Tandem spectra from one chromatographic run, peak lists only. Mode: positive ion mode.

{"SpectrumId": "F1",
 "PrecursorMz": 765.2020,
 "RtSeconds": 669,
 "mz_values": [765.1908, 621.4184, 716.1535, 439.2812, 496.3350, 424.2792, 526.3428, 716.4996, 467.3076, 505.3349, 410.2632, 447.2936, 475.3025, 701.8125, 497.3182, 555.3647, 117.0955, 737.5001, 504.3299, 157.1266, 380.2500, 679.4578, 613.4033, 409.2728, 99.0876, 716.8248, 563.3755, 739.4777, 584.3802, 477.3086, 391.2366, 438.7922, 381.2412, 431.2877, 463.2888, 389.2500],
 "intensity_values": [999, 25, 23, 23, 22, 21, 21, 21, 21, 20, 20, 20, 19, 19, 19, 19, 19, 18, 18, 18, 17, 17, 16, 15, 15, 15, 14, 14, 14, 14, 14, 13, 13, 13, 13, 13]}

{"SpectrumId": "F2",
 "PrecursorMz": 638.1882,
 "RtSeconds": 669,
 "mz_values": [475.3075, 417.2675, 519.3375, 87.0494, 526.3470, 424.2739, 410.2568, 490.3107, 115.0799, 374.2347, 175.1377, 431.2851, 547.3606, 540.3660, 634.6767, 226.9572, 533.3522, 419.2633, 635.4190, 504.3275, 133.0917, 439.2823, 453.2974, 497.3183, 512.3330, 99.0860, 570.3773, 453.7938, 366.2281, 504.8324, 425.2671, 461.2848],
 "intensity_values": [999, 799, 704, 686, 647, 632, 623, 620, 575, 558, 555, 551, 546, 516, 516, 510, 510, 492, 480, 471, 465, 462, 459, 453, 447, 444, 441, 432, 424, 417, 412, 409]}

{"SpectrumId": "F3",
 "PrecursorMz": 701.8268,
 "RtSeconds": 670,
 "mz_values": [460.3028, 431.2830, 438.2898, 409.2686, 433.2796, 489.3246, 679.4611, 447.2952, 505.3340, 467.3124, 665.4469, 621.4177, 117.0960, 389.2547, 402.2611, 563.3765, 373.2413, 607.4018, 460.8044, 547.3625, 518.3428, 380.2499, 375.2365, 496.3299, 491.3197, 186.1276, 549.3613, 431.7845, 99.0856, 175.1374, 518.8475, 525.3503, 699.4757, 489.8269, 157.1268, 438.7917],
 "intensity_values": [999, 955, 884, 772, 767, 760, 760, 745, 706, 699, 680, 679, 648, 586, 585, 553, 525, 521, 521, 516, 507, 484, 462, 462, 460, 449, 449, 446, 443, 400, 397, 390, 386, 380, 364, 363]}

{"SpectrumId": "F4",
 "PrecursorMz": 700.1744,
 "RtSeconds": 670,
 "mz_values": [696.9661, 117.0958, 460.3016, 409.2687, 431.2831, 696.7172, 433.2780, 447.2949, 665.4440, 489.3233, 402.2607, 679.4646, 438.2907, 549.3641, 505.3361, 621.4191, 467.3090, 389.2523, 518.3470, 607.4017, 697.2123, 380.2492, 489.8250, 375.2381, 563.3794, 460.8043, 496.3318, 373.2400, 175.1381, 491.3212, 525.3513, 186.1286, 467.8141, 438.7924, 680.4626],
 "intensity_values": [999, 876, 859, 767, 745, 742, 733, 719, 717, 710, 708, 682, 674, 634, 606, 598, 569, 556, 556, 556, 554, 550, 521, 521, 512, 503, 496, 484, 463, 434, 429, 417, 406, 394, 392]}

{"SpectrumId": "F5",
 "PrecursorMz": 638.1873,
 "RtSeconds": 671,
 "mz_values": [511.3368, 226.9549, 482.3187, 461.2930, 591.3970, 388.2439, 540.3582, 133.0896, 490.3143, 417.2669, 498.3086, 496.3308, 475.3113, 607.4023, 563.3733, 445.2809, 380.2467, 432.2690, 497.3238, 453.2894, 569.3700, 519.8379, 526.3555, 540.8429, 599.8878, 628.9172, 381.2370, 438.2881, 519.3388],
 "intensity_values": [999, 862, 815, 768, 738, 732, 722, 712, 632, 605, 605, 541, 488, 488, 484, 478, 451, 445, 445, 428, 418, 408, 408, 408, 404, 394, 391, 381, 381]}

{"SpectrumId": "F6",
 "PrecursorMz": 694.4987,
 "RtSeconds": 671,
 "mz_values": [692.4677, 117.0962, 692.2188, 467.3101, 460.3030, 447.2958, 505.3318, 175.1380, 489.3250, 518.3466, 433.2773, 373.2390, 692.7188, 389.2527, 380.2455, 692.9589, 665.4431, 621.4174, 563.3763, 409.2701, 431.2794, 491.3207, 691.9659, 549.3659, 679.4648, 438.2899, 525.3499, 402.2612, 233.1770, 496.8354, 157.1260, 547.3667, 108.0903, 351.2263, 375.2376, 496.3337],
 "intensity_values": [999, 953, 764, 723, 629, 608, 575, 567, 558, 512, 495, 487, 476, 471, 468, 465, 452, 437, 430, 423, 421, 395, 395, 387, 375, 367, 361, 356, 350, 333, 331, 316, 315, 307, 307, 302]}

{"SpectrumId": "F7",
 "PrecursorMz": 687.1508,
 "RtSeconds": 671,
 "mz_values": [447.2928, 438.2898, 679.4608, 467.3115, 409.2685, 496.3319, 389.2519, 563.3764, 505.3364, 621.4189, 380.2480, 117.0956, 525.3520, 438.7920, 467.8119, 409.7722, 680.4643, 554.3734, 685.4561, 496.8333, 525.8550, 313.2024, 351.2274, 175.1366, 331.2094, 371.2446, 622.4221, 157.1072, 380.7498, 564.3804, 583.3925, 429.2844, 448.2966, 554.8736, 186.1275],
 "intensity_values": [999, 986, 947, 891, 882, 862, 821, 802, 786, 773, 708, 586, 530, 528, 464, 458, 447, 421, 411, 387, 343, 341, 338, 328, 319, 313, 307, 302, 301, 277, 275, 249, 243, 234, 223]}

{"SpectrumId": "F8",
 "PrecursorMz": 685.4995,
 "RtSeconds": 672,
 "mz_values": [447.2944, 438.2898, 505.3341, 679.4592, 467.3116, 409.2686, 621.4183, 563.3761, 389.2516, 496.3294, 380.2475, 117.0963, 438.7917, 525.3521, 409.7712, 467.8120, 682.4572, 351.2263, 680.4630, 175.1372, 525.8541, 186.1278, 496.8311, 371.2430, 313.2024, 380.7526, 554.3734, 233.1777, 448.2957, 622.4228, 506.3385, 554.8749, 157.1076],
 "intensity_values": [999, 906, 880, 840, 798, 785, 784, 759, 739, 590, 582, 502, 498, 486, 447, 442, 442, 429, 382, 372, 364, 348, 327, 319, 318, 300, 285, 284, 277, 263, 259, 250, 244]}

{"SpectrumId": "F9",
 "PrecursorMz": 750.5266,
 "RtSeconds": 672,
 "mz_values": [701.8155, 701.4770, 475.3091, 446.2860, 438.2872, 389.2549, 447.2954, 621.4166, 117.0964, 563.3776, 417.2681, 504.3270, 737.5033, 505.3372, 496.3257, 467.3098, 175.1376, 467.8106, 157.1271, 702.1448, 233.1764, 409.2688, 482.3164, 533.3459, 525.3502, 679.4603, 475.8072, 687.1334, 637.4139, 115.0802, 463.2896, 424.2756, 380.2457, 186.1273, 99.0854, 511.3334],
 "intensity_values": [999, 715, 713, 693, 634, 612, 603, 585, 575, 530, 525, 518, 485, 484, 480, 463, 439, 428, 423, 423, 409, 409, 409, 407, 403, 393, 384, 380, 372, 354, 352, 336, 335, 330, 326, 322]}

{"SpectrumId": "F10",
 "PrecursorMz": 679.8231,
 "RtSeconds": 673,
 "mz_values": [447.2936, 409.2702, 496.3314, 467.3101, 438.2879, 505.3362, 117.0954, 389.2522, 525.3536, 621.4191, 175.1373, 380.2480, 563.3771, 409.7719, 496.8353, 467.8116, 438.7938, 554.3710, 677.4113, 233.1790, 351.2258, 371.2409, 157.1094, 525.8539, 677.7040, 677.4536, 313.1992, 157.1245, 380.7500, 677.9581, 186.1270, 554.8746, 99.0853, 331.2124, 87.0496, 506.3408],
 "intensity_values": [999, 917, 893, 831, 812, 800, 702, 617, 617, 582, 531, 503, 414, 400, 400, 361, 345, 342, 320, 311, 291, 282, 276, 266, 258, 256, 254, 251, 226, 224, 222, 215, 207, 202, 201, 201]}

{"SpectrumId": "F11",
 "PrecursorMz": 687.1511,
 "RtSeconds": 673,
 "mz_values": [438.2930, 467.3117, 447.2947, 679.4614, 409.2700, 621.4205, 496.3327, 505.3358, 389.2543, 563.3788, 380.2499, 525.3534, 685.4564, 438.7928, 117.0960, 467.8137, 496.8339, 175.1372, 313.2026, 409.7720, 554.3755, 680.4661, 525.8553, 351.2278, 186.1275, 331.2115, 622.4244, 371.2433, 448.2981, 157.1089, 583.3954, 554.8768, 157.1254, 564.3804, 342.2218],
 "intensity_values": [999, 895, 868, 838, 829, 774, 733, 712, 693, 685, 678, 576, 470, 438, 412, 404, 377, 376, 337, 322, 321, 305, 301, 298, 267, 262, 254, 222, 219, 217, 213, 210, 196, 196, 190]}

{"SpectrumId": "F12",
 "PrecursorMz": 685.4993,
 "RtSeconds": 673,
 "mz_values": [438.2922, 505.3362, 621.4200, 679.4635, 467.3120, 447.2964, 496.3341, 563.3777, 389.2542, 409.2701, 380.2502, 117.0955, 438.7939, 525.3561, 496.8340, 467.8132, 680.4657, 175.1378, 351.2286, 409.7734, 186.1292, 313.2019, 554.3783, 331.2116, 525.8582, 371.2443, 622.4202, 448.3003, 554.8730, 583.3945, 157.1259, 233.1787, 380.7518, 157.1070, 506.3401],
 "intensity_values": [999, 984, 937, 904, 891, 882, 765, 739, 732, 689, 547, 492, 491, 486, 485, 429, 424, 391, 368, 335, 311, 309, 307, 306, 288, 270, 262, 259, 251, 248, 243, 241, 233, 233, 215]}

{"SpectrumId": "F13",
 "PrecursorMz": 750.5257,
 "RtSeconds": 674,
 "mz_values": [750.5149, 701.8195, 475.3104, 446.2888, 679.4602, 504.3325, 389.2540, 701.4799, 409.2731, 621.4247, 533.3459, 438.2909, 388.2451, 687.1446, 737.5058, 505.3312, 686.8130, 563.3773, 562.3732, 504.8306, 117.0977, 447.2953, 467.3121, 417.2698, 424.2743, 496.3343, 460.3086, 175.1370, 475.8146, 157.1255, 359.2265, 695.4606, 637.4152, 453.2957, 186.1286, 380.2491],
 "intensity_values": [999, 33, 29, 25, 24, 23, 22, 22, 22, 21, 21, 21, 20, 19, 19, 18, 18, 17, 17, 17, 16, 16, 16, 16, 15, 15, 15, 15, 14, 14, 14, 13, 13, 13, 13, 13]}

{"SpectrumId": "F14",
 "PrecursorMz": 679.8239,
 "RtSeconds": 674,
 "mz_values": [409.2705, 438.2934, 467.3130, 447.2957, 505.3372, 389.2557, 496.3331, 117.0958, 175.1379, 380.2495, 563.3786, 525.3552, 621.4205, 467.8162, 438.7931, 233.1783, 554.3759, 409.7729, 496.8314, 313.2038, 351.2300, 525.8577, 677.4506, 186.1283, 331.2117, 677.4232, 157.1266, 448.3001, 371.2442, 342.2248, 380.7513, 99.0854, 115.0794, 506.3366, 108.0914, 87.0493],
 "intensity_values": [999, 996, 882, 873, 825, 823, 773, 748, 654, 625, 603, 590, 520, 444, 433, 426, 410, 403, 382, 345, 315, 310, 310, 304, 287, 276, 272, 251, 250, 239, 237, 226, 221, 218, 212, 201]}

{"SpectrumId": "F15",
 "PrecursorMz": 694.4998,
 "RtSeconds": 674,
 "mz_values": [692.4658, 692.2205, 691.9671, 692.7232, 467.3114, 447.2955, 117.0961, 505.3370, 460.3061, 409.2700, 431.2805, 402.2629, 491.3237, 563.3804, 438.2916, 489.3232, 496.3345, 433.2770, 692.8015, 692.9667, 692.1300, 621.4188, 679.4628, 175.1369, 547.3660, 233.1786, 389.2506, 525.3511, 518.3503, 380.2477, 665.4434, 375.2371, 607.4036, 409.7734, 157.1256, 313.2016],
 "intensity_values": [999, 628, 475, 388, 374, 328, 324, 318, 305, 298, 291, 284, 260, 228, 226, 221, 218, 216, 215, 211, 208, 203, 194, 189, 186, 185, 175, 173, 172, 167, 167, 159, 146, 141, 139, 131]}

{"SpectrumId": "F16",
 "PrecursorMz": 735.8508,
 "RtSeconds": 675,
 "mz_values": [735.8408, 687.1408, 686.8055, 687.4783, 117.0968, 419.2636, 389.2545, 438.2917, 395.2562, 424.2771, 679.4621, 453.2973, 687.8166, 563.3783, 540.3610, 447.2949, 716.4940, 505.3382, 157.1283, 467.3153, 511.3383, 175.1378, 482.3212, 621.4156, 709.4814, 593.3924, 409.2739, 482.8272, 467.8150, 99.0849, 496.3365, 496.8369, 233.1801, 477.3076, 651.4313, 569.3790],
 "intensity_values": [999, 75, 61, 57, 40, 33, 32, 31, 30, 29, 29, 28, 27, 26, 26, 25, 23, 23, 22, 21, 21, 21, 20, 18, 18, 18, 17, 16, 16, 15, 15, 15, 15, 15, 15, 14]}

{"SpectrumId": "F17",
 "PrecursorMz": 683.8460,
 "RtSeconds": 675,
 "mz_values": [447.2951, 679.4642, 438.2917, 467.3115, 505.3374, 621.4211, 409.2712, 389.2544, 496.3339, 563.3790, 380.2511, 117.0964, 525.3535, 467.8127, 175.1381, 554.3757, 496.8363, 680.4669, 409.7722, 438.7962, 313.2026, 351.2274, 371.2443, 186.1284, 622.4265, 525.8553, 331.2146, 380.7512, 157.1261, 448.2999, 583.3958, 157.1086, 554.8739, 681.4692],
 "intensity_values": [999, 949, 933, 909, 861, 842, 826, 826, 776, 748, 621, 603, 595, 454, 441, 412, 411, 385, 362, 360, 327, 310, 304, 286, 282, 274, 268, 268, 262, 243, 242, 239, 238, 223]}

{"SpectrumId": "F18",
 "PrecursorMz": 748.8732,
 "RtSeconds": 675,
 "mz_values": [496.3323, 505.3327, 117.0965, 679.4633, 446.2929, 504.3312, 467.3147, 447.2960, 533.3510, 409.2704, 475.3096, 737.5076, 562.3710, 745.5114, 621.4197, 175.1381, 438.7927, 563.3766, 438.2910, 417.2691, 745.8413, 405.2511, 233.1795, 701.8188, 388.2485, 380.2513, 695.4630, 467.8205, 701.4841, 157.1271, 389.2527, 511.8436, 686.8015, 460.3080, 359.2259],
 "intensity_values": [999, 937, 918, 907, 901, 899, 843, 835, 807, 753, 745, 739, 719, 715, 693, 667, 667, 634, 631, 625, 620, 610, 596, 585, 569, 567, 549, 537, 537, 530, 502, 493, 469, 457, 444]}

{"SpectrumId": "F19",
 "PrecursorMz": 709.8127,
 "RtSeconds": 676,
 "mz_values": [687.1420, 686.8074, 687.4761, 687.8120, 688.1442, 707.7211, 707.9737, 707.4745, 706.1524, 708.2255, 706.8202, 706.4924, 688.4905, 707.1384],
 "intensity_values": [999, 758, 646, 281, 128, 112, 102, 79, 48, 46, 46, 43, 38, 23]}

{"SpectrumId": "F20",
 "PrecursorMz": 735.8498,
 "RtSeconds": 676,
 "mz_values": [735.8401, 686.8072, 687.1411, 687.4739, 117.0965, 447.2969, 453.2933, 467.3113, 511.3409, 438.2946, 424.2769, 563.3809, 679.4600, 496.3322, 175.1373, 482.3212, 505.3368, 482.8232, 453.7979, 409.2715, 540.3587, 709.4746, 395.2571, 687.8088, 361.2241, 651.4290, 419.2629, 477.3097, 621.4180, 99.0864, 233.1786, 511.8424, 525.3547, 157.1274, 467.8150, 438.7934],
 "intensity_values": [999, 59, 57, 33, 29, 28, 28, 27, 27, 26, 26, 25, 24, 24, 23, 23, 22, 21, 21, 21, 21, 21, 20, 20, 19, 19, 19, 18, 18, 18, 18, 17, 16, 15, 15, 14]}

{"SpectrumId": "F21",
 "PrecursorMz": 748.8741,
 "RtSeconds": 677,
 "mz_values": [505.3405, 117.0968, 737.5065, 446.2893, 533.3549, 447.2951, 417.2686, 504.3351, 175.1368, 679.4606, 496.3367, 438.2896, 621.4222, 389.2546, 409.2690, 417.7681, 745.5016, 467.3117, 695.4579, 563.3810, 438.7959, 380.2492, 562.3698, 637.4158, 157.1260, 463.2915, 388.2456, 562.8757, 701.8158, 745.1723, 701.4821, 99.0855, 233.1804, 475.8141, 504.8362, 591.3938],
 "intensity_values": [999, 970, 939, 930, 924, 910, 889, 860, 841, 810, 806, 788, 737, 685, 685, 671, 660, 644, 643, 639, 625, 609, 599, 596, 581, 574, 573, 570, 568, 561, 554, 542, 535, 526, 519, 502]}

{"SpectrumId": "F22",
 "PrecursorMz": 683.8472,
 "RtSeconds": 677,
 "mz_values": [679.4617, 438.2916, 467.3129, 447.2957, 621.4194, 389.2535, 409.2707, 505.3374, 563.3781, 496.3347, 380.2488, 525.3539, 438.7929, 117.0961, 409.7720, 496.8342, 175.1371, 680.4677, 554.3756, 467.8145, 351.2296, 371.2443, 313.2017, 186.1287, 525.8539, 233.1791, 331.2110, 157.1079, 583.3964, 448.2985, 380.7518, 157.1264, 554.8777, 564.3820, 622.4237],
 "intensity_values": [999, 983, 959, 944, 874, 783, 768, 712, 679, 650, 584, 570, 468, 463, 456, 411, 406, 404, 394, 388, 345, 335, 322, 299, 287, 262, 261, 238, 235, 231, 231, 227, 220, 209, 200]}

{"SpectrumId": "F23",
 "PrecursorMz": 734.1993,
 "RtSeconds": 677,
 "mz_values": [687.1406, 686.8044, 424.2761, 687.4749, 447.2963, 117.0957, 482.3194, 621.4234, 419.2642, 467.3105, 389.2570, 438.2900, 477.3058, 511.3388, 505.3356, 453.2958, 482.8152, 540.3602, 679.4664, 709.4747, 563.3824, 409.2711, 395.2557, 525.3559, 496.3315, 731.1662, 175.1385, 731.5009, 651.4315, 424.7768, 467.8163, 186.1295, 233.1759, 525.8582, 453.8018, 687.8119],
 "intensity_values": [999, 812, 598, 578, 500, 488, 476, 432, 397, 382, 372, 364, 358, 355, 344, 333, 322, 319, 316, 309, 304, 303, 300, 294, 288, 287, 283, 281, 270, 266, 245, 239, 238, 232, 229, 220]}

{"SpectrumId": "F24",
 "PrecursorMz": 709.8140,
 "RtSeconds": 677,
 "mz_values": [687.1404, 686.8068, 687.4741, 687.8113, 688.1443, 706.1517, 707.7186, 706.4836, 707.4757, 706.8189, 707.9744, 708.2281, 688.4775, 707.1572, 696.7184],
 "intensity_values": [999, 804, 664, 268, 133, 98, 85, 78, 74, 73, 61, 55, 49, 32, 25]}

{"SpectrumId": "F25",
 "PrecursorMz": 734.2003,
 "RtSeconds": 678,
 "mz_values": [686.8062, 687.1422, 482.3176, 453.2975, 447.2959, 687.4737, 424.2750, 438.2893, 679.4593, 409.2676, 505.3390, 117.0958, 419.2649, 467.3120, 511.3366, 563.3795, 389.2549, 496.3350, 687.8041, 477.3076, 651.4316, 569.3819, 453.7973, 709.4762, 366.2349, 731.1652, 621.4176, 99.0859, 540.3591, 175.1387, 525.3535, 395.2536, 535.3479, 380.2490, 467.8112, 371.2454],
 "intensity_values": [999, 738, 669, 580, 558, 556, 555, 528, 513, 495, 473, 469, 445, 434, 426, 410, 406, 404, 403, 401, 366, 359, 323, 322, 316, 299, 298, 297, 294, 282, 282, 273, 273, 269, 265, 244]}

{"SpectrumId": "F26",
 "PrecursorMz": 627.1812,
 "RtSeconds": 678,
 "mz_values": [627.1722, 467.3080, 438.2935, 525.8568, 409.2789, 554.3741, 525.3449, 505.3246, 431.2836, 518.3458, 625.3561, 489.3263, 396.2416, 226.9530, 433.2807, 460.3044, 496.3235, 476.2994, 497.3328, 99.0838, 468.3009, 518.8459, 621.4056, 424.2771, 349.1962, 623.4286],
 "intensity_values": [999, 31, 30, 29, 28, 27, 23, 23, 21, 19, 19, 18, 18, 17, 17, 17, 16, 15, 15, 15, 15, 14, 14, 14, 14, 14]}

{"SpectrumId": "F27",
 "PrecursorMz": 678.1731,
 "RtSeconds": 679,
 "mz_values": [674.7045, 674.9530, 675.2043, 438.2929, 467.3120, 409.2708, 447.2961, 496.3329, 505.3365, 675.4527, 389.2531, 117.0963, 380.2508, 438.7932, 621.4192, 563.3788, 554.3771, 175.1375, 674.4492, 467.8138, 496.8373, 525.3571, 351.2269, 313.2040, 371.2429, 409.7709, 525.8547, 186.1279, 583.4010, 506.3432, 448.2998, 612.4197, 157.1264, 675.7026, 342.2215, 380.7541],
 "intensity_values": [999, 901, 557, 469, 468, 450, 400, 374, 351, 347, 332, 306, 280, 250, 222, 218, 214, 212, 209, 208, 199, 195, 194, 175, 163, 162, 152, 139, 134, 125, 124, 122, 121, 119, 119, 115]}

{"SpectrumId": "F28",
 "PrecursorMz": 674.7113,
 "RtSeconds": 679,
 "mz_values": [447.2934, 563.3753, 505.3369, 175.1375, 389.2547, 409.2710, 467.3138, 117.0952, 233.1773, 115.0799, 108.0912, 496.3328, 621.4135, 525.3564, 438.2943, 87.0499, 157.1263, 380.2529, 99.0878, 313.2021, 244.1695, 655.6960, 655.4423, 554.3715, 371.2432, 166.1342, 331.2136, 137.1116, 496.8371, 390.2589, 461.2853, 446.2925, 671.4452, 504.3295, 186.1288, 468.3057],
 "intensity_values": [999, 957, 949, 834, 793, 766, 726, 703, 673, 605, 573, 548, 510, 478, 444, 442, 440, 405, 373, 332, 319, 311, 294, 289, 281, 272, 252, 232, 231, 219, 218, 216, 216, 214, 211, 211]}

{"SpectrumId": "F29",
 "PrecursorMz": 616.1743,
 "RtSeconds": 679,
 "mz_values": [616.1666, 373.2455, 460.8093, 255.1609, 226.9536, 612.9026, 548.3669, 512.3254, 518.3481, 454.7952, 402.2650, 388.2434, 375.2389, 431.2778, 518.8528, 454.2885, 216.9263, 133.0925, 576.3824, 612.4218, 511.3388, 467.3185, 475.2915, 377.2197, 389.2511, 400.2673, 432.7770, 380.2536],
 "intensity_values": [999, 25, 24, 22, 22, 20, 19, 19, 19, 18, 18, 18, 17, 17, 16, 16, 16, 16, 16, 16, 16, 15, 15, 15, 15, 15, 15, 15]}

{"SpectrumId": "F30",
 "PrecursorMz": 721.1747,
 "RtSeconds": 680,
 "mz_values": [701.4841, 702.1513, 438.2878, 496.3309, 431.2814, 409.2733, 701.8148, 460.3044, 117.0959, 518.3459, 447.2956, 233.1769, 679.4561, 433.2787, 718.4803, 718.9805, 389.2532, 505.3379, 438.7942, 157.1276, 489.3236, 563.3764, 132.1063, 375.2398, 460.8012, 665.4458, 525.3566, 702.4834, 703.2242, 547.3633, 719.2227, 496.8349, 718.7191, 373.2435],
 "intensity_values": [999, 790, 767, 725, 706, 694, 681, 612, 606, 602, 591, 568, 563, 545, 545, 533, 523, 522, 493, 480, 466, 457, 428, 384, 382, 371, 365, 345, 345, 339, 339, 338, 338, 321]}

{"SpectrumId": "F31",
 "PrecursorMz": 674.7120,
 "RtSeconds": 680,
 "mz_values": [674.7021, 447.2943, 505.3327, 117.0954, 175.1365, 621.4213, 438.2896, 563.3757, 108.0910, 389.2533, 233.1796, 115.0793, 467.3109, 331.2105, 186.1297, 496.3308, 554.3762, 380.2478, 166.1338, 671.4519, 371.2435, 506.3432, 99.0847, 157.1078, 410.2632, 533.3486, 351.2239, 622.4164, 157.1257, 409.2710, 425.2654, 467.8175, 490.3141, 403.2490, 655.9451],
 "intensity_values": [999, 104, 95, 82, 82, 79, 78, 74, 73, 65, 65, 51, 48, 46, 44, 40, 40, 40, 39, 39, 38, 38, 38, 37, 34, 32, 32, 31, 31, 29, 29, 28, 28, 27, 26]}

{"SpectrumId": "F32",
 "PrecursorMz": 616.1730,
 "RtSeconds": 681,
 "mz_values": [616.1649, 496.3272, 467.8169, 158.9689, 87.0509, 545.3667, 605.9153, 433.2812, 380.2499, 402.2551, 609.3835, 496.8349, 175.1381, 226.9539, 468.3094, 454.2931, 460.3113, 453.3035, 554.8798, 573.3608, 81.0384, 525.8610, 518.3425, 483.3040, 90.9826, 541.8687, 547.3738],
 "intensity_values": [999, 38, 24, 21, 20, 20, 20, 19, 19, 19, 19, 18, 17, 17, 17, 16, 16, 16, 16, 16, 16, 16, 15, 15, 15, 15, 14]}

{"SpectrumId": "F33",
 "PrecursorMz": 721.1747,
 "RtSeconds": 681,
 "mz_values": [431.2858, 438.2906, 496.3333, 505.3360, 701.8177, 489.3234, 380.2495, 447.2971, 679.4650, 665.4495, 518.3470, 117.0951, 467.3128, 389.2552, 460.3040, 547.3653, 409.2685, 433.2784, 701.4806, 607.4042, 402.2625, 115.0807, 563.3782, 491.3244, 496.8302, 525.3517, 702.1485, 718.7292, 175.1368, 621.4185, 313.2023, 518.8494, 703.2339, 99.0856, 375.2378, 467.8122],
 "intensity_values": [999, 898, 873, 850, 838, 834, 817, 787, 783, 763, 759, 758, 714, 698, 692, 646, 636, 622, 603, 597, 595, 588, 586, 516, 503, 500, 488, 487, 471, 464, 454, 451, 451, 441, 434, 428]}

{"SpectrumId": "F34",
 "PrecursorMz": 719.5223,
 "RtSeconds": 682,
 "mz_values": [117.0970, 460.3067, 433.2768, 409.2698, 679.4633, 496.3293, 491.3228, 716.4914, 447.2927, 438.2902, 621.4164, 716.1554, 525.3524, 505.3349, 380.2510, 389.2557, 563.3775, 175.1354, 157.1252, 467.3105, 115.0796, 489.3260, 716.8238, 431.7844, 518.3436, 431.2850, 460.8057, 402.2657, 703.2350, 402.7617, 375.2332, 467.8153, 665.4442, 489.8300],
 "intensity_values": [999, 993, 986, 952, 927, 919, 910, 883, 882, 814, 797, 781, 776, 773, 740, 719, 692, 680, 659, 654, 644, 635, 620, 612, 608, 591, 587, 586, 576, 518, 508, 496, 491, 483]}

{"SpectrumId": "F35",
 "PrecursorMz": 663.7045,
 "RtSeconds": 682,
 "mz_values": [453.2951, 133.0895, 660.1929, 374.2338, 226.9565, 446.2940, 410.2559, 467.3137, 592.3887, 461.2929, 158.9671, 569.3735, 432.2737, 526.3499, 388.2411, 482.3121, 497.3299, 505.3324, 533.8488, 555.8644, 476.3000],
 "intensity_values": [999, 951, 891, 883, 847, 819, 799, 767, 731, 727, 659, 644, 627, 623, 600, 583, 583, 579, 571, 571, 564]}

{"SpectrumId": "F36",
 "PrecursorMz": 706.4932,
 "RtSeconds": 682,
 "mz_values": [706.4876, 686.8053, 687.1393, 687.4730, 703.2280, 703.4777, 687.8112, 703.7289, 702.9787, 703.9785, 447.2974, 679.4619, 409.2678, 438.2905, 688.1431, 496.3294, 505.3380, 117.0954, 525.3541, 380.2482, 389.2538, 467.3139, 175.1360, 563.3806, 621.4234, 313.2027, 351.2269, 409.7734, 467.8104, 186.1288, 692.2256, 702.8294, 429.2848, 663.6929, 554.8696, 438.7930],
 "intensity_values": [999, 393, 336, 210, 174, 155, 86, 75, 66, 59, 58, 51, 50, 44, 43, 41, 38, 35, 35, 33, 31, 31, 31, 29, 28, 27, 24, 23, 23, 22, 22, 22, 21, 21, 21, 20]}

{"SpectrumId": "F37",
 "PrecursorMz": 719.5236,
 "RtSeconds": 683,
 "mz_values": [489.3276, 431.2835, 460.3021, 447.2934, 621.4208, 389.2542, 505.3350, 679.4606, 117.0970, 563.3765, 496.3344, 607.4034, 438.2880, 467.3096, 491.3209, 433.2794, 460.8033, 175.1376, 402.2597, 665.4447, 373.2397, 431.7841, 409.2701, 547.3683, 716.1543, 489.8261, 525.3489, 716.4833, 351.2325, 518.3485, 518.8514, 380.2470, 549.3605, 375.2386, 680.4705],
 "intensity_values": [999, 863, 851, 792, 760, 728, 712, 701, 660, 651, 650, 633, 632, 620, 607, 597, 582, 578, 567, 563, 548, 514, 500, 490, 447, 444, 440, 439, 438, 432, 428, 420, 420, 410, 408]}

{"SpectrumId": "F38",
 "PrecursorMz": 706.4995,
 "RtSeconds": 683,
 "mz_values": [687.1403, 686.8015, 687.4726, 703.2266, 703.4773, 687.8083, 702.9754, 703.7244, 505.3326, 438.2905, 409.2670, 496.3290, 447.2937, 380.2484, 389.2520, 467.3110, 467.8126, 563.3836, 525.3520, 117.0952, 621.4194, 679.4615, 186.1283, 175.1372, 351.2280, 554.3710, 703.9743, 409.7705, 525.8554, 680.4628, 438.7926, 331.2104, 704.2247, 380.7504, 702.8192, 692.2206],
 "intensity_values": [999, 809, 484, 428, 421, 303, 211, 201, 195, 189, 173, 167, 163, 162, 145, 142, 133, 133, 124, 122, 115, 113, 105, 98, 97, 94, 93, 89, 88, 82, 82, 79, 74, 74, 72, 71]}

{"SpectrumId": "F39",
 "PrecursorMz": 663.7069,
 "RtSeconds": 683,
 "mz_values": [133.0899, 649.4380, 419.2585, 175.1389, 460.3098, 504.3303, 660.1886, 555.3636, 117.0956, 489.3232, 359.2186, 533.3466, 563.3683, 540.8621, 425.2583, 635.4183, 177.1170, 431.2805, 410.2577, 432.2761, 526.8387, 482.3151, 591.4028, 644.4342, 226.9531, 476.2994, 447.2909, 475.3091, 446.2911, 512.3242, 584.3849],
 "intensity_values": [999, 744, 704, 684, 670, 657, 638, 631, 624, 617, 614, 581, 581, 575, 568, 561, 538, 538, 521, 521, 521, 508, 508, 501, 498, 498, 495, 495, 488, 485, 475]}

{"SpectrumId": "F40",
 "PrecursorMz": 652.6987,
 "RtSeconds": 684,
 "mz_values": [649.4330, 649.1776, 504.3329, 475.3045, 555.3666, 533.3481, 577.3764, 554.3729, 117.0961, 453.2988, 417.2664, 175.1403, 490.3206, 133.0902, 467.3073, 540.3564, 525.3425, 157.1290, 511.3445, 446.7954, 584.3770, 570.3718, 377.2124, 99.0867],
 "intensity_values": [999, 789, 696, 634, 621, 611, 589, 551, 546, 539, 506, 491, 478, 473, 468, 468, 463, 461, 453, 451, 441, 428, 426, 421]}

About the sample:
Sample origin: Mus musculus
Mass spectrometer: impact
Sample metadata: material: feces; treatment: uninfected control; latitude and longitude as deposited: 32.84 N, 117.26 W; extract: 50% methanol; health: healthy; time: day 35 post-infection; method: LC-MS C18 positive ESI, maXis Impact; infection phase: post
Keywords: Chagas, fecal, Trypanosoma cruzi
